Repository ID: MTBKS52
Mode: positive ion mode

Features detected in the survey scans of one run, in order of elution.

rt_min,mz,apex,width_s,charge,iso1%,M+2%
14.13,124.961,9.1e0,3,-,-,-
14.14,537.162,7.1e0,5,-,-,-
14.14,622.635,6.1e0,4,-,-,-
14.15,496.421,7.1e0,4,-,-,-
14.16,102.135,8.1e0,3,-,-,-
14.16,142.996,2.3e1,6,-,-,-
14.16,575.407,1.2e1,4,-,-,-
14.17,117.963,1.4e1,5,-,-,-
14.18,505.263,3.1e1,10,-,-,-
14.18,271.098,1.9e1,5,-,-,-
14.18,101.506,1.1e1,6,-,-,-
14.19,144.984,2.1e1,4,-,-,-
14.19,224.994,9.1e0,6,-,-,-
14.20,284.920,2.5e1,4,-,-,-
14.21,145.958,3.3e1,25,-,-,-
14.21,223.991,3.6e1,4,-,-,-
14.21,658.523,1.6e1,7,-,-,-
14.21,167.995,5.6e0,4,-,-,-
14.21,582.591,5.1e0,6,-,-,-
14.22,186.986,3.9e1,5,-,-,-
14.23,113.969,1.8e1,12,-,-,-
14.24,606.581,8.1e0,3,-,-,-
14.24,527.439,8.1e0,3,-,-,-
14.25,541.201,2.4e1,6,-,-,-
14.25,101.010,9.9e0,9,-,-,-
14.25,117.957,9.3e0,3,-,-,-
14.26,531.409,3.5e1,10,-,-,-
14.26,185.990,1.4e1,6,-,-,-
14.26,100.963,1.2e1,11,-,-,-
14.27,302.975,1.0e1,3,-,-,-
14.27,550.415,9.1e0,5,-,-,-
14.27,179.998,5.1e0,6,-,-,-
14.27,290.620,1.4e1,6,-,-,-
14.27,144.989,1.3e1,4,-,-,-
14.27,154.970,1.3e1,5,-,-,-
14.27,508.485,1.1e1,2,-,-,-
14.27,454.457,8.1e0,5,-,-,-
14.27,540.549,7.1e0,3,-,-,-
14.28,522.495,6.1e0,2,-,-,-
14.28,124.963,5.1e0,4,-,-,-
14.29,112.520,3.6e1,24,-,-,-
14.29,615.496,6.1e0,5,-,-,-
14.30,466.269,2.9e1,14,-,-,-
14.30,115.972,2.1e1,4,-,-,-
14.30,466.424,1.6e1,5,-,-,-
14.30,449.271,1.3e1,5,-,-,-
14.30,927.230,6.1e0,4,-,-,-
14.31,542.203,1.1e1,3,-,-,-
14.31,536.191,5.1e0,6,-,-,-
14.32,539.197,3.0e1,6,-,-,-
14.32,566.563,1.2e1,3,-,-,-
14.32,537.193,1.0e1,3,-,-,-
14.32,497.477,7.1e0,5,-,-,-
14.32,494.471,7.1e0,6,-,-,-
14.32,102.509,5.1e0,8,-,-,-
14.32,284.915,2.5e1,8,-,-,-
14.32,620.617,7.1e0,2,-,-,-
14.32,187.990,5.1e0,4,-,-,-
14.33,101.075,3.1e1,10,-,-,-
14.33,125.970,7.1e0,10,-,-,-
14.34,138.976,1.5e1,4,-,-,-
14.34,124.969,9.2e0,3,-,-,-
14.34,224.996,9.1e0,4,-,-,-
14.34,674.652,5.6e0,6,-,-,-
14.35,608.600,1.0e1,6,-,-,-
14.35,100.958,9.1e0,8,-,-,-
14.37,102.093,9.1e0,3,-,-,-
14.37,634.619,7.6e0,3,-,-,-
14.37,650.681,6.1e0,3,-,-,-
14.38,311.263,3.1e1,15,-,-,-
14.38,452.413,1.4e1,7,-,-,-
14.38,638.663,5.1e0,4,-,-,-
14.39,140.998,4.5e1,8,-,-,-
14.39,141.958,3.1e1,14,-,-,-
14.40,541.203,3.3e1,6,-,-,-
14.40,478.436,8.3e0,5,-,-,-
14.40,606.598,8.1e0,4,-,-,-
14.40,468.452,8.1e0,5,-,-,-
14.40,149.030,8.1e0,5,-,-,-
14.41,114.016,1.2e1,7,-,-,-
14.41,113.972,1.2e1,7,-,-,-
14.41,512.519,8.1e0,4,-,-,-
14.42,115.968,2.9e1,23,-,-,-
14.42,284.920,2.8e1,7,-,-,-
14.42,314.287,2.1e1,5,-,-,-
14.43,128.957,5.1e0,4,-,-,-
14.43,541.198,2.9e1,7,-,-,-
14.43,448.261,2.8e1,6,-,-,-
14.43,550.524,1.0e1,5,-,-,-
14.43,156.995,9.1e0,5,-,-,-
14.44,101.077,2.1e1,5,-,-,-
14.45,145.963,2.7e1,4,-,-,-
14.45,102.128,1.3e1,9,-,-,-
14.45,146.982,1.1e1,6,-,-,-
14.45,312.258,6.1e0,4,-,-,-
14.45,609.615,5.1e0,4,-,-,-
14.46,113.018,3.7e1,14,-,-,-
14.46,244.889,1.6e1,7,-,-,-
14.46,101.012,1.3e1,21,-,-,-
14.46,138.972,9.1e0,4,-,-,-
14.46,185.991,7.1e0,3,-,-,-
14.46,532.474,5.6e0,5,-,-,-
14.47,241.887,2.1e1,8,-,-,-
14.47,302.984,1.8e1,6,-,-,-
14.47,113.965,1.6e1,13,-,-,-
14.47,399.306,1.0e1,3,-,-,-
14.48,540.200,1.3e1,5,-,-,-
14.48,494.477,1.1e1,6,-,-,-
14.49,505.259,2.5e1,3,-,-,-
14.49,142.995,2.3e1,10,-,-,-
14.49,140.966,1.3e1,6,-,-,-
14.49,590.552,1.0e1,4,-,-,-
14.49,165.990,1.8e1,4,-,-,-
14.49,302.978,1.8e1,4,-,-,-
14.49,137.971,1.2e1,4,-,-,-
14.49,579.569,6.1e0,6,-,-,-
14.50,117.964,1.0e1,5,-,-,-
14.50,178.989,7.1e0,4,-,-,-
14.50,596.610,7.1e0,5,-,-,-
14.51,186.983,3.5e1,8,-,-,-
14.51,112.969,6.1e0,9,-,-,-
14.52,223.995,3.4e1,7,-,-,-
14.52,449.263,1.8e1,5,-,-,-
14.52,196.003,7.9e0,5,-,-,-
14.52,544.488,7.1e0,3,-,-,-
14.53,539.200,2.9e1,6,-,-,-
14.54,466.256,1.8e1,4,-,-,-
14.54,271.103,1.2e1,15,-,-,-
14.54,483.283,1.1e1,8,-,-,-
14.54,422.385,7.1e0,4,-,-,-
14.54,454.451,1.0e1,4,-,-,-
14.55,522.497,1.1e1,5,-,-,-
14.55,540.560,9.1e0,3,-,-,-
14.55,583.594,7.1e0,3,-,-,-
14.56,223.991,3.0e1,4,-,-,-
14.57,552.570,1.2e1,5,-,-,-
14.57,608.621,1.1e1,4,-,-,-
14.57,570.477,7.1e0,9,-,-,-
14.58,101.512,1.3e1,4,-,-,-
14.58,490.437,9.1e0,4,-,-,-
14.59,145.958,2.9e1,3,-,-,-
14.59,102.134,1.0e1,7,-,-,-
14.59,102.508,5.1e0,6,-,-,-
14.60,492.442,1.4e1,5,-,-,-
14.60,114.016,1.0e1,2,-,-,-
14.60,715.188,8.1e0,4,-,-,-
14.60,313.912,1.2e1,2,-,-,-
14.60,624.634,8.1e0,5,-,-,-
14.60,149.023,7.1e0,8,-,-,-
14.61,144.986,1.9e1,7,-,-,-
14.61,302.903,6.8e0,4,-,-,-
14.62,483.266,1.2e1,4,-,-,-
14.62,534.503,1.2e1,5,-,-,-
14.62,112.966,8.1e0,4,-,-,-
14.62,532.497,8.1e0,6,-,-,-
14.62,467.410,6.4e0,4,-,-,-
14.63,507.279,1.7e1,7,-,-,-
14.63,540.545,7.8e0,4,-,-,-
14.64,520.494,1.2e1,7,-,-,-
14.64,257.272,8.1e0,3,-,-,-
14.64,146.980,7.9e0,3,-,-,-
14.65,528.443,9.1e0,4,-,-,-
14.65,494.470,1.7e1,5,-,-,-
14.65,636.280,1.0e1,5,-,-,-
14.66,539.195,2.5e1,4,-,-,-
14.66,606.588,1.3e1,6,-,-,-
14.66,100.957,9.1e0,4,-,-,-
14.66,685.124,6.1e0,9,-,-,-
14.67,505.274,1.9e1,4,-,-,-
14.67,552.548,1.7e1,4,-,-,-
14.67,101.512,1.1e1,4,-,-,-
14.67,388.139,1.1e1,4,-,-,-
14.67,504.450,1.0e1,4,-,-,-
14.69,244.892,1.3e1,10,-,-,-
14.69,564.537,1.1e1,4,-,-,-
14.69,117.958,8.1e0,4,-,-,-
14.70,466.267,2.1e1,8,-,-,-
14.70,536.514,1.9e1,8,-,-,-
14.70,286.914,1.7e1,5,-,-,-
14.70,102.135,8.5e0,4,-,-,-
14.70,149.035,8.1e0,4,-,-,-
14.70,511.507,6.1e0,3,-,-,-
14.71,492.457,1.3e1,4,-,-,-
14.71,636.624,9.1e0,8,-,-,-
14.71,125.972,8.6e0,5,-,-,-
14.71,182.190,8.1e0,4,-,-,-
14.71,103.958,8.0e0,6,-,-,-
14.71,533.502,6.1e0,5,-,-,-
14.71,505.256,1.6e1,6,-,-,-
14.71,594.600,1.4e1,8,-,-,-
14.71,180.984,7.1e0,5,-,-,-
14.72,662.682,7.4e0,4,-,-,-
14.73,510.489,2.1e1,6,-,-,-
14.73,102.508,6.1e0,3,-,-,-
14.74,564.554,2.2e1,3,-,-,-
14.74,137.967,1.3e1,3,-,-,-
14.74,602.550,1.0e1,8,-,-,-
14.74,614.486,6.1e0,5,-,-,-
14.75,284.917,2.9e1,5,-,-,-
14.75,566.563,1.7e1,4,-,-,-
